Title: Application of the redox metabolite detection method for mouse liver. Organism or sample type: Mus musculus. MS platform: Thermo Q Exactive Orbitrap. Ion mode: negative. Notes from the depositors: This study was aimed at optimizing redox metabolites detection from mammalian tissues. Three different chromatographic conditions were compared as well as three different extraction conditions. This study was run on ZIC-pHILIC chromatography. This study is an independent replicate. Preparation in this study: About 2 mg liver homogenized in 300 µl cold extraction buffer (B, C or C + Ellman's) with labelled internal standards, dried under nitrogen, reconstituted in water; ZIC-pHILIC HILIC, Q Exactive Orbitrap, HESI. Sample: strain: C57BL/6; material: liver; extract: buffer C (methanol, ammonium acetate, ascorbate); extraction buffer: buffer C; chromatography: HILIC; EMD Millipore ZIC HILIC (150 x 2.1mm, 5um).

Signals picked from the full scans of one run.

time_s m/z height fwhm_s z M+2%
649 107.050 2.8e4 11 - -
649 440.916 2.7e4 16 - -
649 346.987 2.6e4 16 - -
649 116.035 2.6e4 22 - -
649 187.061 2.3e4 13 - -
651 579.074 5.6e4 10 - -
651 505.041 2.8e4 15 - -
652 87.009 1.6e5 236 - -
652 212.033 1.4e5 15 - -
652 135.036 1.1e5 13 - -
652 415.037 9.3e4 17 - -
652 135.039 7.2e4 18 - -
652 135.023 6.5e4 18 - -
652 379.033 4.4e4 21 - -
652 203.068 4.0e4 11 - -
652 152.035 3.6e4 209 - -
652 114.056 3.1e4 46 - -
652 166.023 3.0e4 11 - -
652 168.013 3.0e4 28 - -
652 299.015 2.5e4 14 - -
652 262.972 2.4e4 7 - -
652 126.020 2.4e4 35 - -
652 279.053 2.3e4 13 - -
653 519.037 8.3e4 11 1 -
653 381.049 4.7e4 19 - -
653 342.939 2.8e4 18 - -
654 157.012 1.4e5 26 - -
654 535.037 6.7e4 14 - -
654 459.001 5.9e4 14 - -
654 207.005 3.7e4 13 - -
654 113.061 3.3e4 197 - -
654 242.221 2.3e4 33 - -
654 438.982 2.3e4 13 - -
654 227.129 2.3e4 9 - -
655 437.019 1.1e5 15 1 -
655 522.042 3.4e4 16 - -
656 135.024 1.4e5 20 - -
656 135.034 1.4e5 11 - -
656 387.118 1.3e5 12 1 -
656 456.993 8.4e4 15 1 -
656 341.109 4.1e4 28 - -
656 423.053 3.6e4 14 - -
656 206.989 3.3e4 15 - -
656 307.048 3.1e4 12 - -
656 225.186 2.2e4 14 - -
657 263.475 1.2e5 20 2 -
658 319.044 1.6e5 14 - -
658 310.989 7.7e4 20 - -
658 706.993 4.3e4 13 - -
658 169.124 3.7e4 234 - -
658 609.013 3.6e4 12 - -
658 390.955 3.2e4 18 - -
658 253.086 3.2e4 11 - -
658 93.019 3.0e4 11 - -
658 135.012 2.9e4 11 - -
658 103.999 2.8e4 20 - -
658 130.051 2.5e4 35 - -
658 560.142 2.4e4 9 - -
659 282.522 9.7e4 13 - -
660 325.520 2.1e5 13 2 -
660 402.996 1.5e5 12 - -
660 685.011 1.1e5 13 1 -
660 527.957 7.8e4 19 1 17
660 453.021 3.9e4 12 - -
660 795.057 3.9e4 13 - -
660 254.989 3.4e4 24 - -
660 159.067 3.3e4 53 - -
660 201.113 3.1e4 20 - -
660 127.004 3.0e4 107 - -
660 388.966 2.6e4 24 - -
660 519.190 2.5e4 24 - -
660 305.213 2.5e4 12 - -
660 167.038 2.4e4 11 - -
660 284.954 2.3e4 9 - -
660 200.987 2.3e4 9 - -
660 547.222 2.3e4 9 - -
660 782.988 2.2e4 9 - -
662 587.031 1.6e5 13 1 9
662 652.049 1.4e5 13 1 -
663 390.037 1.6e5 6 - -
663 340.126 1.0e5 4 - -
663 395.065 8.1e4 10 - -
663 189.052 7.6e4 15 - -
663 375.038 4.8e4 7 - -
663 394.068 3.9e4 8 - -
663 533.206 3.7e4 28 - -
663 221.182 3.5e4 10 - -
663 283.023 3.3e4 15 - -
663 250.093 3.2e4 9 - -
663 183.103 2.9e4 107 - -
663 424.042 2.8e4 8 - -
663 298.047 2.6e4 60 - -
663 264.474 2.5e4 15 - -
663 92.025 2.4e4 28 - -
663 294.180 2.4e4 23 - -
663 368.056 2.4e4 13 - -
663 294.984 2.4e4 7 - -
663 94.030 2.3e4 42 - -
665 230.997 5.0e4 8 - -
665 239.004 3.8e4 27 - -
